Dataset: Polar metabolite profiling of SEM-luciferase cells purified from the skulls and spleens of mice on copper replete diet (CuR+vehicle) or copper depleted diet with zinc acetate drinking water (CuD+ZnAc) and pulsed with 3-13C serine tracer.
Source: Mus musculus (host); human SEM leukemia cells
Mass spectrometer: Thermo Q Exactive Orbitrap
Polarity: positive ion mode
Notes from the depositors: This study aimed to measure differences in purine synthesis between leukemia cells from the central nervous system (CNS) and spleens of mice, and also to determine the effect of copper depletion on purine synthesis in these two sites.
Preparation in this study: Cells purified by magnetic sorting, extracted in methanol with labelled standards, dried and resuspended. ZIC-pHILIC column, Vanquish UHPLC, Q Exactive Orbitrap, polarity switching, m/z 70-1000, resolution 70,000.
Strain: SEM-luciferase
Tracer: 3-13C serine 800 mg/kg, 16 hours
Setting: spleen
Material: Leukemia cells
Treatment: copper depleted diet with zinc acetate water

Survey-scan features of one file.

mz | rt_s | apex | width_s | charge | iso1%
124.040 | 638 | 1.9e5 | 17 | - | -
325.029 | 638 | 1.6e5 | 30 | - | -
73.076 | 638 | 1.5e5 | 38 | - | -
633.960 | 638 | 1.5e5 | 8 | - | -
392.028 | 638 | 1.5e5 | 13 | - | -
560.891 | 638 | 1.4e5 | 13 | - | -
935.004 | 638 | 1.3e5 | 9 | - | -
461.180 | 638 | 1.3e5 | 9 | - | -
94.045 | 638 | 1.1e5 | 8 | - | -
424.341 | 638 | 1.0e5 | 100 | - | -
89.107 | 638 | 9.2e4 | 12 | - | -
746.065 | 639 | 4.5e5 | 14 | - | -
449.993 | 639 | 4.5e5 | 21 | - | -
467.976 | 639 | 4.4e5 | 16 | 1 | 25
166.064 | 639 | 3.5e5 | 15 | - | -
911.977 | 639 | 3.3e5 | 12 | 1 | 31
386.028 | 639 | 2.5e5 | 14 | - | -
194.084 | 639 | 2.1e5 | 20 | - | -
601.916 | 639 | 1.7e5 | 10 | - | -
649.991 | 639 | 1.5e5 | 12 | - | -
221.014 | 639 | 1.5e5 | 13 | - | -
187.180 | 639 | 1.3e5 | 134 | - | -
426.024 | 639 | 1.2e5 | 8 | - | -
432.255 | 639 | 1.0e5 | 25 | - | -
368.297 | 639 | 1.0e5 | 44 | - | -
426.966 | 640 | 9.1e5 | 21 | 1 | 15
705.980 | 640 | 4.3e5 | 10 | 1 | 27
247.088 | 640 | 3.4e5 | 23 | - | -
491.003 | 640 | 2.7e5 | 18 | - | -
242.170 | 640 | 1.1e5 | 68 | - | -
136.112 | 640 | 1.1e5 | 13 | - | -
131.053 | 640 | 1.0e5 | 21 | - | -
509.010 | 640 | 9.6e4 | 5 | - | -
181.060 | 640 | 8.9e4 | 36 | - | -
391.024 | 642 | 9.9e5 | 16 | - | -
137.065 | 642 | 3.7e5 | 65 | - | -
176.037 | 642 | 2.1e5 | 14 | - | -
124.041 | 642 | 1.5e5 | 28 | - | -
247.082 | 642 | 1.5e5 | 61 | - | -
134.117 | 642 | 1.3e5 | 38 | - | -
299.150 | 642 | 1.0e5 | 21 | - | -
130.086 | 642 | 8.8e4 | 8 | - | -
243.020 | 643 | 1.9e5 | 18 | - | -
538.049 | 643 | 1.9e5 | 12 | - | -
134.044 | 644 | 1.0e6 | 12 | - | -
199.032 | 644 | 4.3e5 | 14 | - | -
173.200 | 644 | 2.9e5 | 329 | - | -
159.039 | 644 | 1.7e5 | 10 | - | -
240.191 | 644 | 1.1e5 | 8 | - | -
104.078 | 644 | 1.0e5 | 23 | - | -
302.232 | 645 | 3.1e5 | 377 | - | -
463.046 | 645 | 1.2e5 | 12 | - | -
154.044 | 645 | 1.1e5 | 12 | - | -
326.994 | 645 | 9.1e4 | 37 | - | -
205.116 | 646 | 3.4e5 | 13 | - | -
261.029 | 646 | 2.8e5 | 13 | - | -
484.100 | 646 | 1.8e5 | 36 | - | -
278.054 | 646 | 1.2e5 | 9 | - | -
106.111 | 646 | 1.2e5 | 36 | - | -
196.096 | 646 | 1.1e5 | 72 | - | -
386.143 | 646 | 1.1e5 | 32 | - | -
140.070 | 646 | 9.5e4 | 12 | - | -
470.085 | 646 | 9.2e4 | 13 | - | -
127.038 | 647 | 1.9e5 | 13 | - | -
207.003 | 647 | 1.3e5 | 7 | - | -
247.050 | 647 | 1.2e5 | 8 | - | -
118.090 | 647 | 1.1e5 | 15 | - | -
96.080 | 647 | 1.0e5 | 65 | - | -
356.151 | 647 | 9.3e4 | 21 | - | -
363.075 | 648 | 3.5e5 | 69 | - | -
375.095 | 648 | 2.6e5 | 14 | - | -
225.013 | 648 | 2.0e5 | 13 | - | -
386.073 | 648 | 1.8e5 | 21 | - | -
472.101 | 648 | 1.6e5 | 28 | - | -
614.450 | 648 | 1.3e5 | 87 | - | -
185.183 | 648 | 1.1e5 | 83 | - | -
214.069 | 648 | 9.9e4 | 8 | - | -
287.243 | 648 | 8.4e4 | 42 | - | -
360.097 | 650 | 5.9e5 | 13 | - | -
260.189 | 650 | 2.3e5 | 23 | - | -
684.222 | 650 | 2.0e5 | 23 | - | -
283.009 | 650 | 1.8e5 | 14 | - | -
370.033 | 650 | 1.6e5 | 36 | - | -
381.024 | 650 | 1.4e5 | 9 | - | -
388.126 | 650 | 1.4e5 | 10 | - | -
172.188 | 650 | 8.1e4 | 12 | - | -
315.068 | 651 | 1.2e5 | 31 | - | -
188.127 | 651 | 1.1e5 | 72 | - | -
468.360 | 651 | 9.4e4 | 55 | - | -
307.054 | 652 | 3.9e5 | 15 | - | -
427.071 | 652 | 3.8e5 | 10 | - | -
431.077 | 652 | 1.9e5 | 13 | - | -
205.153 | 652 | 1.8e5 | 31 | - | -
324.079 | 652 | 1.0e5 | 21 | - | -
744.050 | 653 | 5.7e5 | 13 | 1 | 28
198.112 | 653 | 1.0e5 | 38 | - | -
378.084 | 653 | 9.7e4 | 9 | - | -
489.332 | 653 | 9.2e4 | 19 | - | -
195.076 | 653 | 9.1e4 | 60 | - | -
597.966 | 654 | 1.1e5 | 12 | - | -
120.044 | 654 | 9.0e4 | 56 | - | -
243.044 | 657 | 1.1e5 | 9 | - | -
366.281 | 657 | 9.2e4 | 16 | - | -
219.054 | 657 | 8.5e4 | 9 | - | -
343.038 | 658 | 1.0e5 | 8 | - | -
477.056 | 658 | 8.7e4 | 10 | - | -
617.915 | 659 | 8.9e5 | 36 | 2 | 40
104.110 | 659 | 3.0e5 | 14 | - | -
432.362 | 659 | 1.3e5 | 123 | - | -
333.044 | 659 | 1.2e5 | 8 | - | -
208.980 | 659 | 1.2e5 | 13 | - | -
382.324 | 659 | 1.1e5 | 14 | - | -
161.049 | 659 | 1.0e5 | 21 | - | -
214.069 | 659 | 9.9e4 | 22 | - | -
363.135 | 659 | 9.6e4 | 9 | - | -
477.340 | 659 | 9.2e4 | 20 | - | -
210.183 | 659 | 9.1e4 | 53 | - | -
305.086 | 660 | 6.4e5 | 13 | 1 | 15
327.066 | 660 | 3.8e5 | 13 | - | -
618.291 | 660 | 3.5e5 | 16 | - | -
484.247 | 660 | 3.2e5 | 16 | 1 | 27
350.140 | 660 | 2.7e5 | 13 | - | -
290.136 | 660 | 2.4e5 | 13 | - | -
198.036 | 660 | 1.7e5 | 42 | - | -
124.058 | 660 | 1.1e5 | 58 | - | -
118.090 | 660 | 9.2e4 | 16 | - | -
189.178 | 660 | 8.8e4 | 27 | - | -
618.165 | 661 | 6.5e5 | 38 | - | -
705.764 | 661 | 2.0e5 | 31 | - | -
263.080 | 661 | 1.4e5 | 14 | - | -
174.039 | 661 | 9.7e4 | 20 | - | -
193.001 | 661 | 9.7e4 | 30 | - | -
186.999 | 662 | 3.4e5 | 15 | - | -
262.132 | 662 | 1.8e5 | 10 | - | -
382.011 | 662 | 1.2e5 | 21 | - | -
424.067 | 662 | 9.5e4 | 13 | - | -
618.040 | 664 | 7.7e5 | 21 | - | -
617.789 | 664 | 7.6e5 | 16 | - | -
706.336 | 664 | 4.8e5 | 27 | - | -
284.043 | 664 | 3.2e5 | 19 | - | -
466.992 | 664 | 3.2e5 | 16 | - | -
706.479 | 664 | 2.9e5 | 29 | - | -
140.994 | 664 | 1.2e5 | 14 | - | -
542.082 | 664 | 9.7e4 | 27 | - | -
706.767 | 665 | 1.1e5 | 8 | - | -
231.007 | 665 | 9.9e4 | 14 | - | -
706.193 | 666 | 5.5e5 | 33 | - | -
104.110 | 666 | 1.5e5 | 17 | - | -
142.141 | 666 | 8.3e4 | 8 | - | -
425.985 | 667 | 4.2e5 | 15 | - | -
192.049 | 667 | 2.1e5 | 17 | - | -
324.045 | 667 | 1.9e5 | 21 | - | -
823.899 | 667 | 1.8e5 | 30 | - | -
560.093 | 667 | 1.6e5 | 22 | - | -
319.051 | 667 | 1.5e5 | 36 | - | -
467.994 | 667 | 1.0e5 | 12 | - | -
706.050 | 668 | 5.9e5 | 24 | - | -
706.623 | 668 | 2.6e5 | 19 | - | -
230.171 | 668 | 9.8e4 | 16 | - | -
568.061 | 668 | 9.1e4 | 8 | - | -
705.907 | 671 | 3.9e5 | 29 | - | -
988.091 | 671 | 1.6e5 | 35 | - | -
249.066 | 671 | 1.1e5 | 13 | - | -
118.090 | 671 | 9.9e4 | 17 | - | -
309.029 | 672 | 2.6e5 | 74 | - | -
823.565 | 672 | 2.2e5 | 36 | - | -
617.664 | 672 | 2.0e5 | 49 | - | -
988.291 | 672 | 1.7e5 | 28 | - | -
291.073 | 672 | 1.1e5 | 8 | - | -
178.070 | 672 | 9.8e4 | 62 | - | -
370.313 | 672 | 8.7e4 | 44 | - | -
220.089 | 672 | 8.5e4 | 8 | - | -
174.997 | 673 | 2.0e5 | 15 | - | -
364.081 | 673 | 1.6e5 | 14 | - | -
988.492 | 673 | 1.3e5 | 29 | - | -
211.017 | 673 | 1.1e5 | 16 | - | -
313.052 | 673 | 1.1e5 | 9 | - | -
89.107 | 673 | 1.1e5 | 55 | - | -
473.235 | 673 | 9.2e4 | 6 | - | -
823.398 | 674 | 1.4e5 | 38 | - | -
234.072 | 674 | 1.3e5 | 44 | - | -
477.056 | 674 | 1.3e5 | 20 | - | -
255.003 | 674 | 1.2e5 | 13 | - | -
403.063 | 674 | 1.2e5 | 36 | - | -
340.064 | 674 | 1.1e5 | 7 | - | -
158.044 | 674 | 1.0e5 | 12 | - | -
436.317 | 674 | 9.2e4 | 33 | - | -
432.255 | 674 | 8.1e4 | 10 | - | -
238.033 | 675 | 5.8e5 | 13 | - | -
124.040 | 676 | 3.1e5 | 12 | - | -
124.112 | 676 | 9.1e4 | 24 | - | -
213.158 | 676 | 8.9e4 | 36 | - | -
142.141 | 676 | 8.9e4 | 8 | - | -
433.306 | 676 | 8.6e4 | 37 | - | -
102.091 | 676 | 8.4e4 | 7 | - | -
206.150 | 677 | 1.6e5 | 37 | - | -
347.056 | 677 | 1.1e5 | 13 | - | -
160.096 | 677 | 8.7e4 | 41 | - | -
148.096 | 677 | 8.3e4 | 10 | - | -
618.541 | 679 | 1.5e5 | 35 | - | -
768.047 | 679 | 1.1e5 | 13 | - | -
378.084 | 679 | 9.7e4 | 28 | - | -
234.144 | 679 | 9.7e4 | 15 | - | -
154.086 | 679 | 9.0e4 | 48 | - | -
172.096 | 679 | 8.8e4 | 12 | - | -
298.085 | 679 | 8.3e4 | 15 | - | -
269.100 | 680 | 2.2e5 | 167 | - | -
254.056 | 680 | 1.9e5 | 12 | - | -
823.732 | 680 | 1.5e5 | 41 | - | -
156.990 | 680 | 1.2e5 | 14 | - | -
315.055 | 680 | 1.0e5 | 13 | - | -
106.086 | 680 | 1.0e5 | 29 | - | -
221.146 | 680 | 9.4e4 | 10 | - | -
247.050 | 680 | 9.0e4 | 13 | - | -
236.047 | 681 | 6.5e5 | 12 | - | -
175.143 | 681 | 5.1e5 | 17 | - | -
182.077 | 681 | 4.6e5 | 22 | - | -
165.067 | 681 | 4.0e5 | 17 | - | -
117.113 | 681 | 3.5e5 | 17 | - | -
82.013 | 681 | 3.4e5 | 16 | - | -
197.022 | 681 | 3.1e5 | 12 | - | -
196.025 | 681 | 2.3e5 | 12 | - | -
265.968 | 681 | 1.1e5 | 9 | - | -
238.045 | 681 | 1.0e5 | 7 | - | -
614.450 | 681 | 9.2e4 | 8 | - | -
140.070 | 681 | 8.7e4 | 13 | - | -
213.034 | 682 | 6.2e5 | 12 | - | -
141.050 | 682 | 5.1e5 | 17 | - | -
124.041 | 682 | 3.6e5 | 13 | - | -
217.004 | 682 | 2.7e5 | 13 | - | -
207.107 | 682 | 2.5e5 | 16 | - | -
292.992 | 682 | 1.3e5 | 9 | - | -
136.112 | 682 | 9.1e4 | 60 | - | -
142.158 | 682 | 8.6e4 | 19 | - | -
215.031 | 682 | 8.3e4 | 9 | - | -
620.040 | 683 | 1.0e5 | 10 | - | -
810.568 | 683 | 1.0e5 | 22 | - | -
166.045 | 683 | 9.7e4 | 14 | - | -
134.966 | 684 | 1.2e5 | 16 | - | -
830.478 | 684 | 1.1e5 | 16 | - | -
366.048 | 686 | 3.7e5 | 17 | - | -
363.036 | 686 | 9.7e4 | 23 | - | -
590.055 | 687 | 5.6e5 | 15 | 1 | 20
358.081 | 687 | 1.3e5 | 39 | - | -
307.065 | 687 | 1.3e5 | 13 | - | -
278.077 | 687 | 1.2e5 | 6 | - | -
160.180 | 687 | 1.2e5 | 65 | - | -
165.018 | 687 | 1.0e5 | 58 | - | -
386.143 | 687 | 8.6e4 | 26 | - | -
259.085 | 688 | 1.3e5 | 9 | - | -
467.967 | 688 | 1.0e5 | 9 | - | -
710.475 | 689 | 4.9e5 | 39 | - | -
277.094 | 689 | 3.5e5 | 13 | - | -
489.936 | 689 | 1.7e5 | 15 | - | -
830.561 | 689 | 1.2e5 | 9 | - | -
409.055 | 690 | 2.3e5 | 16 | - | -
410.051 | 691 | 7.8e5 | 20 | 1 | 13
427.063 | 691 | 4.0e5 | 16 | - | -
635.108 | 691 | 2.9e5 | 9 | - | -
710.761 | 691 | 2.8e5 | 42 | - | -
619.133 | 691 | 2.6e5 | 10 | - | -
433.014 | 691 | 2.5e5 | 15 | - | -
994.085 | 691 | 2.1e5 | 41 | - | -
994.285 | 691 | 1.3e5 | 28 | - | -
711.093 | 691 | 1.0e5 | 7 | - | -
308.079 | 691 | 9.8e4 | 27 | - | -
283.181 | 691 | 8.5e4 | 20 | - | -
993.083 | 691 | 8.4e4 | 7 | - | -
172.188 | 691 | 8.3e4 | 16 | - | -
621.410 | 693 | 8.6e5 | 31 | - | -
621.536 | 693 | 5.9e5 | 36 | - | -
709.615 | 693 | 5.1e5 | 36 | - | -
248.070 | 693 | 3.9e5 | 12 | - | -
616.129 | 693 | 3.6e5 | 12 | - | -
307.073 | 693 | 2.3e5 | 12 | - | -
472.311 | 693 | 1.3e5 | 130 | - | -
312.027 | 693 | 1.1e5 | 9 | - | -
214.069 | 693 | 1.0e5 | 19 | - | -
411.091 | 693 | 9.8e4 | 15 | - | -
709.483 | 694 | 1.0e5 | 77 | - | -
142.938 | 695 | 2.4e5 | 15 | - | -
118.089 | 695 | 1.3e5 | 22 | - | -
710.331 | 696 | 8.2e5 | 43 | - | -
263.080 | 696 | 6.5e5 | 14 | 1 | 11
215.079 | 696 | 4.0e5 | 15 | - | -
245.071 | 696 | 3.1e5 | 14 | - | -
993.283 | 696 | 2.8e5 | 39 | - | -
262.880 | 696 | 1.6e5 | 10 | - | -
382.111 | 696 | 1.1e5 | 65 | - | -
164.920 | 696 | 1.1e5 | 13 | - | -
347.056 | 696 | 9.1e4 | 14 | - | -
249.066 | 697 | 6.1e5 | 14 | - | -
621.786 | 697 | 3.3e5 | 37 | - | -
289.238 | 697 | 1.3e5 | 66 | - | -
244.018 | 697 | 1.2e5 | 15 | - | -
210.111 | 697 | 1.0e5 | 29 | - | -
993.684 | 700 | 3.0e5 | 49 | - | -
118.081 | 700 | 8.2e4 | 7 | - | -
505.039 | 701 | 3.4e5 | 12 | - | -
568.061 | 701 | 9.8e4 | 14 | - | -
384.058 | 702 | 6.7e5 | 17 | 1 | 14
357.026 | 702 | 3.2e5 | 30 | - | -
389.013 | 702 | 2.2e5 | 16 | - | -
353.981 | 702 | 1.5e5 | 13 | - | -
259.014 | 702 | 1.3e5 | 15 | - | -
473.235 | 702 | 1.0e5 | 213 | - | -
487.920 | 702 | 8.3e4 | 7 | - | -
317.037 | 703 | 4.7e5 | 29 | - | -
621.661 | 703 | 3.8e5 | 38 | - | -
261.986 | 703 | 1.2e5 | 9 | - | -
143.081 | 703 | 1.2e5 | 50 | - | -
465.952 | 703 | 1.1e5 | 7 | - | -
335.047 | 703 | 1.0e5 | 20 | - | -
277.190 | 703 | 9.2e4 | 42 | - | -
433.305 | 703 | 8.9e4 | 15 | - | -
380.099 | 703 | 8.2e4 | 10 | - | -
236.994 | 704 | 1.4e5 | 17 | - | -
231.093 | 704 | 1.4e5 | 14 | - | -
191.066 | 704 | 1.4e5 | 17 | - | -
278.078 | 704 | 1.3e5 | 16 | - | -
709.758 | 705 | 1.1e6 | 42 | - | -
274.033 | 705 | 6.7e5 | 15 | 1 | 18
465.985 | 705 | 3.3e5 | 16 | - | -
712.045 | 705 | 2.3e5 | 26 | - | -
278.003 | 705 | 1.7e5 | 16 | - | -
235.052 | 705 | 1.4e5 | 14 | - | -
353.991 | 705 | 1.1e5 | 12 | - | -
315.055 | 707 | 9.2e5 | 16 | 1 | 20
827.725 | 707 | 3.3e5 | 33 | - | -
152.056 | 707 | 2.9e5 | 22 | - | -
710.617 | 707 | 2.7e5 | 36 | - | -
407.008 | 707 | 1.4e5 | 10 | - | -
118.090 | 707 | 9.2e4 | 27 | - | -
330.993 | 707 | 8.4e4 | 8 | - | -
215.014 | 708 | 7.9e5 | 21 | - | -
621.285 | 708 | 7.0e5 | 31 | - | -
698.939 | 708 | 4.3e5 | 10 | 1 | 32
289.046 | 708 | 1.1e5 | 31 | - | -
210.059 | 708 | 8.4e4 | 8 | - | -
570.921 | 708 | 8.2e4 | 13 | - | -
524.922 | 709 | 1.1e6 | 15 | 1 | 10
565.948 | 709 | 1.1e6 | 13 | 1 | 26
528.892 | 709 | 6.0e5 | 17 | 1 | 32
564.964 | 709 | 4.8e5 | 13 | - | -
993.484 | 709 | 3.5e5 | 52 | - | -
604.888 | 709 | 3.0e5 | 15 | - | -
621.906 | 709 | 2.5e5 | 20 | - | -
207.059 | 709 | 2.1e5 | 16 | - | -
97.026 | 709 | 1.4e5 | 14 | - | -
546.903 | 709 | 1.2e5 | 7 | - | -
522.899 | 709 | 1.1e5 | 7 | - | -
609.904 | 709 | 1.0e5 | 9 | - | -
587.932 | 709 | 9.5e4 | 10 | - | -
328.991 | 709 | 8.7e4 | 8 | - | -
621.034 | 710 | 3.0e5 | 8 | - | -
325.029 | 710 | 2.8e5 | 19 | - | -
97.028 | 710 | 2.3e5 | 14 | - | -
446.011 | 710 | 1.3e5 | 14 | - | -
720.917 | 710 | 9.6e4 | 8 | - | -
404.987 | 711 | 7.2e5 | 16 | - | -
422.013 | 711 | 6.7e5 | 16 | - | -
993.885 | 711 | 2.3e5 | 57 | - | -
309.997 | 711 | 2.1e5 | 14 | - | -
828.894 | 711 | 2.0e5 | 30 | - | -
364.048 | 711 | 1.8e5 | 22 | - | -
292.972 | 711 | 1.7e5 | 13 | - | -
541.949 | 711 | 1.6e5 | 12 | - | -
711.900 | 711 | 1.2e5 | 9 | - | -
127.038 | 711 | 1.2e5 | 20 | - | -
426.966 | 711 | 1.2e5 | 20 | - | -
175.180 | 711 | 1.1e5 | 62 | - | -
752.483 | 711 | 9.8e4 | 220 | - | -
196.096 | 711 | 9.6e4 | 7 | - | -
96.080 | 711 | 9.4e4 | 6 | - | -
393.271 | 711 | 8.6e4 | 8 | - | -
621.160 | 712 | 5.3e5 | 35 | - | -
569.920 | 712 | 3.5e5 | 16 | - | -
406.076 | 712 | 3.3e5 | 13 | - | -
712.187 | 712 | 2.0e5 | 24 | - | -
829.060 | 712 | 1.5e5 | 19 | - | -
387.012 | 712 | 1.2e5 | 9 | - | -
269.021 | 712 | 1.1e5 | 26 | - | -
353.308 | 712 | 1.1e5 | 69 | - | -
176.994 | 712 | 1.1e5 | 8 | - | -
436.317 | 712 | 1.0e5 | 26 | - | -
366.281 | 712 | 1.0e5 | 15 | - | -
365.030 | 713 | 1.2e6 | 13 | 1 | 16
828.727 | 713 | 3.5e5 | 20 | - | -
712.473 | 713 | 1.5e5 | 8 | - | -
706.479 | 713 | 1.3e5 | 15 | - | -
269.203 | 713 | 1.3e5 | 122 | - | -
153.040 | 713 | 1.1e5 | 6 | - | -
787.572 | 713 | 8.9e4 | 44 | - | -
287.243 | 713 | 8.6e4 | 180 | - | -
340.071 | 715 | 1.0e5 | 7 | - | -
154.086 | 715 | 8.9e4 | 106 | - | -
827.891 | 716 | 6.4e5 | 51 | 3 | 140
243.020 | 716 | 2.9e5 | 21 | - | -
823.397 | 716 | 1.2e5 | 7 | - | -
165.018 | 716 | 1.1e5 | 44 | - | -
